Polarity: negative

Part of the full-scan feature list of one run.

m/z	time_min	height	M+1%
1155.781	16.93	2.0e1	-
735.566	16.93	1.8e1	-
671.495	16.94	5.6e1	-
830.608	16.94	3.9e1	-
496.314	16.94	3.1e1	-
939.698	16.94	2.5e1	-
913.662	16.94	2.5e1	-
713.175	16.94	2.0e1	-
1047.746	16.94	2.0e1	-
995.744	16.94	1.3e1	-
533.454	16.95	4.1e1	-
700.504	16.95	4.1e1	-
568.422	16.95	3.0e1	-
1061.785	16.95	1.7e1	-
845.613	16.95	3.6e1	-
523.337	16.95	3.1e1	-
795.604	16.95	2.8e1	-
164.834	16.95	2.0e1	-
1137.806	16.96	2.7e1	-
1131.811	16.96	2.6e1	-
1156.830	16.96	1.5e1	-
780.388	16.96	1.3e1	-
509.341	16.97	3.7e1	-
739.350	16.97	2.5e1	-
709.366	16.98	3.9e1	-
675.347	16.98	3.8e1	-
677.370	16.98	3.0e1	-
1095.822	16.98	1.3e1	-
926.698	16.99	2.5e1	-
1050.773	17.00	5.0e1	-
1141.784	17.00	1.1e1	-
485.282	17.00	4.3e1	-
829.614	17.00	3.2e1	-
963.699	17.00	2.2e1	-
423.326	17.00	2.1e1	-
1013.768	17.00	1.7e1	-
1085.786	17.00	1.2e1	-
715.476	17.01	2.9e1	-
1150.819	17.01	2.6e1	-
723.580	17.01	1.9e1	-
